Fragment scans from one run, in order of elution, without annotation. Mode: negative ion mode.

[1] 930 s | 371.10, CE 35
Product m/z rel. int.
-----------------------
327.97      1
326.88      2
325.98      14
324.96      100
312.90      2
311.82      1
287.96      1
286.85      10
164.09      3
162.98      46

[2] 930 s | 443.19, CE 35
Product m/z rel. int.
-----------------------
425.14      9
423.88      3
399.98      20
399.18      17
397.95      17
396.83      45
395.70      17
387.06      15
374.84      16
373.85      7
366.09      4
363.09      4
357.87      4
355.52      4
353.00      5
347.81      4
341.22      5
318.26      3
306.86      4
305.96      4
288.98      5
281.10      13
237.93      4
237.08      8
222.87      22
221.96      11
220.90      100
219.99      15
218.90      40
201.16      4
189.28      5
179.09      7
163.95      5
161.10      4
143.00      9
131.12      5

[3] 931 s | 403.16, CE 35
Product m/z rel. int.
-----------------------
386.04      6
385.16      100
382.46      9
370.09      18
366.06      18
365.07      17
360.08      9
359.24      14
357.92      20
357.00      48
356.10      11
345.91      7
344.83      14
334.90      36
333.98      7
318.96      10
313.71      6
305.89      8
276.76      7
242.13      68
240.94      28
222.91      45
221.91      21
221.01      35
218.96      11
197.07      6
180.26      7
179.09      84
169.08      6
163.13      24
161.97      8
161.00      52
149.25      8
144.96      6
135.12      7
131.03      15

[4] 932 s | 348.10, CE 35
Product m/z rel. int.
-----------------------
320.84      2
314.13      1
305.07      7
304.06      100
302.86      5
290.91      40
280.90      4
278.90      8
211.01      1
208.00      5
207.03      98

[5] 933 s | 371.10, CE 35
Product m/z rel. int.
-----------------------
326.78      1
325.98      12
324.96      100
312.97      1
286.89      9
164.07      4
162.97      41

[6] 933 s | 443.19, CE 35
Product m/z rel. int.
-----------------------
424.88      10
424.16      5
405.90      5
404.97      4
404.10      6
399.94      29
398.82      9
397.83      30
396.96      20
396.24      13
395.28      10
387.14      9
376.93      4
375.92      6
374.81      26
359.96      5
358.78      11
352.93      14
329.10      3
316.14      4
305.98      11
286.95      8
281.03      6
249.99      4
239.84      5
237.22      4
222.97      14
221.95      31
220.97      100
220.06      6
218.96      40
201.14      4
189.11      11
162.99      8
161.04      6
142.96      4

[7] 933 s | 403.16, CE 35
Product m/z rel. int.
-----------------------
386.15      11
385.08      78
372.27      12
371.03      11
370.00      23
366.85      10
365.99      21
365.10      12
360.12      9
358.94      21
357.89      22
356.88      45
355.72      22
344.88      16
344.03      8
336.03      7
334.80      18
333.94      13
313.13      7
284.03      6
276.89      8
242.04      47
241.00      32
240.20      8
223.88      7
222.88      46
221.97      11
221.06      45
197.08      6
179.14      100
166.88      16
163.05      18
161.05      65
149.00      8
145.20      13
131.14      6

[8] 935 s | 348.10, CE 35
Product m/z rel. int.
-----------------------
320.73      1
304.98      8
303.98      100
302.88      5
290.90      32
280.94      2
278.86      5
219.03      1
210.88      2
208.09      4
207.02      100

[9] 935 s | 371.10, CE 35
Product m/z rel. int.
-----------------------
352.91      1
326.92      2
325.94      15
324.91      100
312.99      1
302.86      2
286.92      10
235.83      2
208.99      1
164.00      3
162.94      48
119.06      1

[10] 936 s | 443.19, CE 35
Product m/z rel. int.
-----------------------
425.96      7
424.99      17
419.17      5
405.92      9
399.97      17
399.21      12
398.03      27
396.90      55
395.45      17
387.02      5
385.14      7
384.52      4
382.86      4
375.88      16
374.85      26
373.96      6
359.96      6
353.00      3
350.99      4
347.88      5
340.99      3
338.77      4
288.98      10
280.92      11
238.68      7
237.09      7
222.89      29
221.97      29
220.90      100
220.24      28
218.95      36
189.12      5
178.87      6
162.98      11
160.98      13
143.13      4

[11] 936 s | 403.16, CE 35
Product m/z rel. int.
-----------------------
386.02      8
385.05      100
370.03      20
367.15      7
366.14      17
365.22      20
359.84      10
358.80      8
357.89      19
357.00      21
355.93      10
345.82      5
344.87      13
343.09      7
334.97      37
333.72      17
329.20      7
327.81      5
323.00      10
306.01      7
242.11      51
241.07      44
235.12      6
223.05      32
222.03      20
220.99      40
197.12      16
180.22      12
179.06      76
165.05      5
163.03      24
162.09      10
160.99      49
145.09      10
142.94      9
130.99      14

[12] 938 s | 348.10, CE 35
Product m/z rel. int.
-----------------------
320.91      1
313.98      1
305.12      9
304.00      100
302.88      3
301.34      1
290.87      34
280.93      3
279.99      1
278.96      8
220.97      1
211.08      2
208.08      6
207.02      93

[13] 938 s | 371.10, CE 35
Product m/z rel. int.
-----------------------
327.87      1
326.95      2
326.00      14
324.96      100
313.99      1
303.90      1
302.86      1
286.87      11
235.89      1
164.05      5
162.96      51

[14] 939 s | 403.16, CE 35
Product m/z rel. int.
-----------------------
386.16      24
385.04      100
373.70      7
370.94      11
370.07      19
366.16      8
365.21      14
359.98      12
358.91      13
357.90      43
356.76      22
355.88      28
346.02      10
344.82      14
341.06      20
335.91      12
334.94      37
333.80      8
327.03      12
311.92      12
288.91      13
242.87      8
242.08      61
241.10      57
222.92      59
221.91      24
220.96      44
205.14      12
197.20      9
179.14      68
163.03      47
160.93      73
159.09      7
148.79      9
144.96      9
131.08      16

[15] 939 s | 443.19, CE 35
Product m/z rel. int.
-----------------------
425.09      7
424.01      5
406.15      3
405.17      6
404.08      3
400.12      32
399.16      15
397.91      18
396.99      23
395.97      20
395.09      17
386.97      3
384.77      5
375.84      8
374.89      8
359.75      4
352.73      11
340.81      4
330.94      6
306.07      4
290.10      5
288.83      3
283.11      3
280.95      4
279.99      3
236.95      13
222.94      22
221.97      14
221.00      100
220.33      28
218.99      27
189.32      3
162.87      4
160.98      8
158.83      6
142.73      3

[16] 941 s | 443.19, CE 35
Product m/z rel. int.
-----------------------
404.19      4
401.06      4
399.95      23
399.12      11
397.98      24
396.80      63
395.82      9
394.98      6
386.92      18
384.84      5
376.12      4
375.20      14
374.26      6
369.20      4
363.20      4
358.77      6
352.93      17
341.94      4
290.89      8
288.83      5
280.90      4
277.06      9
261.90      4
238.19      4
237.16      7
223.01      25
221.88      19
220.99      100
220.19      14
218.94      34
189.08      3
178.73      5
162.74      9
160.85      15
158.92      5
142.95      5

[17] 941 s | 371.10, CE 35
Product m/z rel. int.
-----------------------
327.76      1
326.72      1
325.93      12
324.84      100
312.68      1
302.84      2
287.90      1
286.84      10
235.87      1
209.11      2
164.07      3
162.94      43

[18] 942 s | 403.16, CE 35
Product m/z rel. int.
-----------------------
386.07      38
385.13      100
383.99      13
383.36      12
369.96      28
366.06      24
365.43      14
360.01      46
359.09      35
357.97      21
356.87      42
356.02      32
344.74      17
343.01      18
341.04      14
335.85      24
334.91      51
333.92      25
328.03      13
325.96      11
313.08      16
311.87      10
276.97      15
249.36      10
241.92      86
241.09      53
239.19      12
222.94      39
220.95      48
182.03      13
179.14      91
163.00      36
161.14      62
149.06      15
144.91      11
130.87      11

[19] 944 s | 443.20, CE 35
Product m/z rel. int.
-----------------------
425.14      5
423.04      4
406.96      4
404.13      5
400.15      9
398.97      15
397.94      24
396.85      64
395.85      21
386.89      16
384.96      6
375.86      6
374.94      26
368.94      6
366.15      5
365.19      6
358.93      6
353.90      8
352.87      7
322.87      7
308.98      4
306.04      7
287.20      6
282.05      10
281.13      7
263.03      7
237.01      8
224.06      5
222.91      24
221.98      16
220.96      100
220.14      26
218.87      48
188.98      4
162.82      6
160.92      19

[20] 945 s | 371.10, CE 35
Product m/z rel. int.
-----------------------
326.84      1
325.93      12
324.96      100
311.92      1
304.03      1
302.83      1
287.90      1
286.88      12
235.82      1
209.12      3
164.03      5
162.93      46

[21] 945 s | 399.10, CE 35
Product m/z rel. int.
-----------------------
358.12      12
357.05      100
340.99      2
340.04      1
339.07      9
330.91      4
330.14      1
323.08      2
280.07      3
218.92      7

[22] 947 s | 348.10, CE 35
Product m/z rel. int.
-----------------------
321.06      1
305.12      8
304.01      99
303.00      4
301.01      1
290.80      38
280.99      2
278.95      7
211.06      2
208.13      6
206.94      100

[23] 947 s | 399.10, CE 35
Product m/z rel. int.
-----------------------
358.00      14
357.03      100
340.16      1
339.13      9
330.82      2
323.16      2
280.00      3
218.96      5

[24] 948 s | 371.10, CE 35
Product m/z rel. int.
-----------------------
326.99      2
325.93      13
324.95      100
312.91      1
304.05      1
303.00      1
286.98      11
235.94      2
209.01      9
163.93      3
162.93      50
119.08      1

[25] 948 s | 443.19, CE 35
Product m/z rel. int.
-----------------------
441.26      5
426.23      7
425.09      17
406.90      10
405.87      5
405.04      6
400.04      26
398.76      13
397.95      25
396.85      43
395.83      4
395.22      5
386.88      12
379.37      4
376.95      5
375.49      17
374.72      29
373.92      6
373.23      5
360.92      4
356.76      4
352.97      17
335.80      6
332.11      4
307.10      9
289.94      8
288.93      7
280.44      13
237.06      19
235.06      5
222.79      22
221.99      14
220.98      100
220.29      35
218.89      49
162.97      19

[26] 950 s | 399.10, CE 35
Product m/z rel. int.
-----------------------
358.11      13
356.98      100
340.21      1
339.10      10
330.69      2
323.18      3
280.15      3
218.94      4

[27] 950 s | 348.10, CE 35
Product m/z rel. int.
-----------------------
320.81      1
305.11      8
304.02      95
302.99      5
300.93      2
290.94      40
280.85      3
279.96      1
278.95      7
211.08      1
207.98      5
206.97      100

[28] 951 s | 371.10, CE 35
Product m/z rel. int.
-----------------------
326.95      2
325.90      14
324.96      100
323.14      1
303.23      1
286.75      13
235.87      2
210.09      2
209.07      11
164.00      3
163.00      46

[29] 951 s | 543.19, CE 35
Product m/z rel. int.
-----------------------
526.05      2
524.74      1
498.69      2
497.91      2
496.87      100
496.23      33
484.79      1
483.81      1
474.77      2
459.68      1
452.32      1
416.70      1
335.11      8
322.02      3
320.97      3
178.92      2

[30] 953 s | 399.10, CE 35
Product m/z rel. int.
-----------------------
358.15      13
357.07      100
338.99      9
331.01      2
323.13      2
280.06      4
218.91      3
